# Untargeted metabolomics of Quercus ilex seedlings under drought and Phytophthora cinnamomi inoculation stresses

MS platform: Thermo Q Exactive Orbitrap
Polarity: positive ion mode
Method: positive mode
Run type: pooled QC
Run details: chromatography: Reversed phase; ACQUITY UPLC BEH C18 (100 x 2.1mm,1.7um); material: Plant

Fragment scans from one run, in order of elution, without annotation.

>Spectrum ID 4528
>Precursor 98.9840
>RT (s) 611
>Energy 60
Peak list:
80.9733 : 1
98.9841 : 100

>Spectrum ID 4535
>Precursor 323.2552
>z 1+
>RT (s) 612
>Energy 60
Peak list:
56.9650 : 25
62.0600 : 19
81.0698 : 33
90.8805 : 15
91.0542 : 28
95.0853 : 37
98.0795 : 15
129.0708 : 21
204.9228 : 30
323.2551 : 100

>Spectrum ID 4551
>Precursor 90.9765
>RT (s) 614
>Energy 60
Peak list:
58.9606 : 13
59.0492 : 100
62.9817 : 45
65.0386 : 52

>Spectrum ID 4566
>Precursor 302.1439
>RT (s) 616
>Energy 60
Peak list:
67.0544 : 17
77.8745 : 9
81.0698 : 21
84.9596 : 31
91.0543 : 11
139.0412 : 12
244.1130 : 13
259.8461 : 13
282.8922 : 12
302.1425 : 100

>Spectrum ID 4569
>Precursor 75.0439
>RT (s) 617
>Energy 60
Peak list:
74.9880 : 1
75.0440 : 100
75.0997 : 25

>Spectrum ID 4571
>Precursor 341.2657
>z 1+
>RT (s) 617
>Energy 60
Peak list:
90.9763 : 1
99.0075 : 1
105.0697 : 1
341.2660 : 100

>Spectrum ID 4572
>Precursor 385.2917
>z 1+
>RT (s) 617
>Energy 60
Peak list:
96.3223 : 2
385.2922 : 100

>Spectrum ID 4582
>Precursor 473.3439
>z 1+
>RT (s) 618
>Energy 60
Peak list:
52.5912 : 3
52.5940 : 3
118.3350 : 1
305.1568 : 1
473.3446 : 100

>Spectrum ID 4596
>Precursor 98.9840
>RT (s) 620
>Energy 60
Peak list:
62.9630 : 1
80.9734 : 1
98.9841 : 100

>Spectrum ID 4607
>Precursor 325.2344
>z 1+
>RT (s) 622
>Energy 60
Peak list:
55.0544 : 7
56.9650 : 10
60.9609 : 8
62.9820 : 7
69.0699 : 9
75.0259 : 10
84.9595 : 20
93.0364 : 22
106.1229 : 7
109.1014 : 8
150.8324 : 10
313.3499 : 9
325.2346 : 100

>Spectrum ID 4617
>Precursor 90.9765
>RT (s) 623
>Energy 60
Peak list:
58.9607 : 22
59.0492 : 100
62.9818 : 53
65.0386 : 34

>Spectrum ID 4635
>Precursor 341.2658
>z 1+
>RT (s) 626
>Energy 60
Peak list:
85.3159 : 1
90.9764 : 1
341.2661 : 100

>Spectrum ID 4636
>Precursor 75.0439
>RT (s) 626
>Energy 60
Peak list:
74.9879 : 1
75.0440 : 100
75.0997 : 19

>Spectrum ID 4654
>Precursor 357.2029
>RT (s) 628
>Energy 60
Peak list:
56.9648 : 7
64.9774 : 12
65.9143 : 3
67.0540 : 4
80.8703 : 4
90.9766 : 100
112.8512 : 4
116.1441 : 5
158.9647 : 10
220.9343 : 36
328.8998 : 5
349.3754 : 5

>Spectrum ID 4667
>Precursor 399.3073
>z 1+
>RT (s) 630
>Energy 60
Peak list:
99.8264 : 1
399.3080 : 100

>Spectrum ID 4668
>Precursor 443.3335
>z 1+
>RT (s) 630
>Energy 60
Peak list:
110.8327 : 1
443.3341 : 100

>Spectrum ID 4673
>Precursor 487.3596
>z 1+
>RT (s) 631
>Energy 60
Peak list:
54.1484 : 3
54.1514 : 3
121.8389 : 2
487.3604 : 100

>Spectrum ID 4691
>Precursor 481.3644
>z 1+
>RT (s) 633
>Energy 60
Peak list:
53.4824 : 3
53.4854 : 3
120.3403 : 2
421.2916 : 3
481.3652 : 100

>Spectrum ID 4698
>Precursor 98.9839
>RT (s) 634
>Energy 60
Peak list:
80.9735 : 1
98.9841 : 100

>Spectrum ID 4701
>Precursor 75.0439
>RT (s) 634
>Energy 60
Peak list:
75.0440 : 100
75.0997 : 19

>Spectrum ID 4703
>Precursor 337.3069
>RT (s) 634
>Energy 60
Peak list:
58.9099 : 38
59.0538 : 41
72.9277 : 48
142.9794 : 84
191.0020 : 60
282.2659 : 61
337.3064 : 100

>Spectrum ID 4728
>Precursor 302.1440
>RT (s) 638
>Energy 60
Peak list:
70.9621 : 7
81.8673 : 7
84.9596 : 17
93.9372 : 10
266.9359 : 9
302.1445 : 100

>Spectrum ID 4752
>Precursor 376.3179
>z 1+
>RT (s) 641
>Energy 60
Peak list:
66.1467 : 3
123.4930 : 4
162.6003 : 4
215.5435 : 4
260.9786 : 5
295.0298 : 4
376.3186 : 100

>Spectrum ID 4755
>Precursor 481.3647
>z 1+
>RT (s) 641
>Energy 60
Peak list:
245.1515 : 2
406.7325 : 1
463.3544 : 2
472.9663 : 1
481.3650 : 100

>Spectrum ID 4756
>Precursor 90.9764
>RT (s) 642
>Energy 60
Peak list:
59.0492 : 100
62.9818 : 77
65.0386 : 45
90.9771 : 23

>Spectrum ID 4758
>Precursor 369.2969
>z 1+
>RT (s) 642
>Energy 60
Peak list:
88.0757 : 1
164.9303 : 1
186.9119 : 1
369.2973 : 100

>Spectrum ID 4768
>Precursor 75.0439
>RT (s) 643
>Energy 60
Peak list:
75.0440 : 100
75.0996 : 18

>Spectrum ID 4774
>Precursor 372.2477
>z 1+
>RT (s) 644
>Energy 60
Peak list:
90.9765 : 100
304.2607 : 10

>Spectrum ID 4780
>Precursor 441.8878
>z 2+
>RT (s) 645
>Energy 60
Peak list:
67.0540 : 2
69.0698 : 3
81.0697 : 2
90.9766 : 3
91.4474 : 3
95.0857 : 4
97.9910 : 2
107.0857 : 2
116.0019 : 2
129.5722 : 3
160.6170 : 6
169.6220 : 25
178.6272 : 23
185.6350 : 3
301.2525 : 100
301.3031 : 2
301.7551 : 12
338.2390 : 2

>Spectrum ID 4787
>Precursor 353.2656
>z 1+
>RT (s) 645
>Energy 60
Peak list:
56.9651 : 2
183.8157 : 2
313.7762 : 2
321.6837 : 3
353.2659 : 100

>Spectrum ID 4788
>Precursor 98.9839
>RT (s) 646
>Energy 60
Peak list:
80.9734 : 1
98.9841 : 100

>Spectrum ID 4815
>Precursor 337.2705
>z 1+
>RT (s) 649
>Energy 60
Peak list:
56.9649 : 5
67.0542 : 4
84.9597 : 7
91.0542 : 4
109.1013 : 3
189.0047 : 5
243.1575 : 4
267.2549 : 5
337.2709 : 100

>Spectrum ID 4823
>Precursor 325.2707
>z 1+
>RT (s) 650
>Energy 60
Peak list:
55.0544 : 10
56.9649 : 10
57.0699 : 5
67.0541 : 11
69.0699 : 13
75.0260 : 5
79.0542 : 8
81.0697 : 16
83.0854 : 9
84.9595 : 6
91.0542 : 6
93.0366 : 11
93.0698 : 5
95.0856 : 12
97.0649 : 5
135.1172 : 6
149.1771 : 4
185.8537 : 4
325.2710 : 100

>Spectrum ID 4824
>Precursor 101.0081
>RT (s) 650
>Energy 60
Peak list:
59.0492 : 100
69.0698 : 20

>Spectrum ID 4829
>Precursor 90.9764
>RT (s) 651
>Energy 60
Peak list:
59.0492 : 100
62.9817 : 90
65.0388 : 30

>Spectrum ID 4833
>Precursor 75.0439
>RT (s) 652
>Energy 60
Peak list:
75.0440 : 100
75.0996 : 23

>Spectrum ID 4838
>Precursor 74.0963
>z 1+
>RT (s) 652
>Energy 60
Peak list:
56.0577 : 1
74.0963 : 100

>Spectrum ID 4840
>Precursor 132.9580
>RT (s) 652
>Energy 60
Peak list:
56.9423 : 5
59.9302 : 2
68.9820 : 49
72.9370 : 2
73.0133 : 2
86.9926 : 100
91.0239 : 6
101.0081 : 7
105.0032 : 92
109.0346 : 2
119.0188 : 36
123.0136 : 11

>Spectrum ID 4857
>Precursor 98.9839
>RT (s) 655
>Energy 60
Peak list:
62.9630 : 1
80.9733 : 1
98.9841 : 100

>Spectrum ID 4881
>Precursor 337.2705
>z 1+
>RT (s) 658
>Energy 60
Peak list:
56.9650 : 7
61.9621 : 3
71.9559 : 4
81.0699 : 5
81.0749 : 4
84.9596 : 11
91.0546 : 6
110.9970 : 5
127.8993 : 5
150.1883 : 5
201.1098 : 8
248.7825 : 6
287.0522 : 7
308.9017 : 7
337.2706 : 100

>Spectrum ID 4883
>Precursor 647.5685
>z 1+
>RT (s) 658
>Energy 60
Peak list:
71.9481 : 3
71.9528 : 3
161.8905 : 1
647.5692 : 100

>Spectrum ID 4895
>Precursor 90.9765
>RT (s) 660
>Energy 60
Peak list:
58.0175 : 22
59.0492 : 100
62.9818 : 81
66.0546 : 23

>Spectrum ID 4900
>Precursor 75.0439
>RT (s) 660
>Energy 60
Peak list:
74.9879 : 1
75.0440 : 100
75.0997 : 24

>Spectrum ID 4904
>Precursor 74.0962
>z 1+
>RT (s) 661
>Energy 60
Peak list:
56.0577 : 1
74.0963 : 100

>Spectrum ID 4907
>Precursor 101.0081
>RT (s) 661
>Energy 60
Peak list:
59.0492 : 100
69.0698 : 22

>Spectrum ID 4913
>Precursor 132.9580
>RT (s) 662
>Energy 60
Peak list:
56.9423 : 4
59.9303 : 2
68.9821 : 49
70.9977 : 2
73.0133 : 2
86.9926 : 100
91.0239 : 6
101.0083 : 7
104.9633 : 2
105.0032 : 94
109.0348 : 2
118.9675 : 2
119.0189 : 37
123.0137 : 11

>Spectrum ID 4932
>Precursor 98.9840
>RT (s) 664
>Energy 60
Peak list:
80.9735 : 1
98.9841 : 100

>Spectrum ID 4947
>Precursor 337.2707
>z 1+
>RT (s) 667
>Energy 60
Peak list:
59.0606 : 6
62.9555 : 5
63.9360 : 5
67.0544 : 7
84.9597 : 12
93.0706 : 9
157.1945 : 7
161.0000 : 7
173.9115 : 7
218.9039 : 9
261.9116 : 8
308.9016 : 8
337.2705 : 100

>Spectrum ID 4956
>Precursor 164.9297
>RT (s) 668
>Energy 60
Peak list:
55.9344 : 6
56.9423 : 48
62.9816 : 4
68.9820 : 47
72.9370 : 22
74.9526 : 8
86.9926 : 100
88.9683 : 5
90.9475 : 20
91.0238 : 6
101.0082 : 12
104.9632 : 37
105.0031 : 85
118.9424 : 10
119.0188 : 83
122.9737 : 13
123.0136 : 9
133.0344 : 6
136.9530 : 6
137.0293 : 24
150.9686 : 5
164.9298 : 4

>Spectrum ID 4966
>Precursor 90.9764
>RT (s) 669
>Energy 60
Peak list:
59.0492 : 56
62.9817 : 100
65.0385 : 29
90.9763 : 28

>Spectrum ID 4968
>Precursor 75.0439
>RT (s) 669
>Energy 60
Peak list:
75.0440 : 100
75.0688 : 1
75.0997 : 26

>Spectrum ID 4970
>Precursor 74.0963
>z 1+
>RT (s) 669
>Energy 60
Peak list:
56.0577 : 1
74.0963 : 100

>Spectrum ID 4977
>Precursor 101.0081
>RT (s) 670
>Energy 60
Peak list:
59.0492 : 100
69.0698 : 20

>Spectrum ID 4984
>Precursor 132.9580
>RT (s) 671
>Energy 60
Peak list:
56.9422 : 5
68.9821 : 53
70.9977 : 2
73.0134 : 3
86.9926 : 100
91.0239 : 5
101.0083 : 8
104.9633 : 2
105.0032 : 87
109.0348 : 2
119.0188 : 34
123.0137 : 10

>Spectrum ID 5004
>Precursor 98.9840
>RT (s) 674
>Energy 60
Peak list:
80.9734 : 1
98.9841 : 100

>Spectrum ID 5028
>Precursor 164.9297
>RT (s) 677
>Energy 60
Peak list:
55.9344 : 6
56.9423 : 53
62.9816 : 5
68.9820 : 51
72.9370 : 23
74.9526 : 8
86.9926 : 100
88.9683 : 6
90.9475 : 19
91.0238 : 7
101.0082 : 14
104.9632 : 41
105.0032 : 83
118.9424 : 10
119.0188 : 95
122.9737 : 14
123.0136 : 10
133.0345 : 6
136.9530 : 7
137.0293 : 28
150.9686 : 6
164.9298 : 5

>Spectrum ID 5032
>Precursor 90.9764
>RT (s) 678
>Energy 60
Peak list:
58.9606 : 30
59.0493 : 84
62.9817 : 100
65.0386 : 31

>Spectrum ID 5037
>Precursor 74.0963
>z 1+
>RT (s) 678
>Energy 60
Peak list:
56.0577 : 1
74.0963 : 100

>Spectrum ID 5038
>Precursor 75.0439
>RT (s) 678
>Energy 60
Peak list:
75.0440 : 100
75.0996 : 25

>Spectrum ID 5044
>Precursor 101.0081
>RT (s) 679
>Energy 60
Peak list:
59.0492 : 100
69.0698 : 23
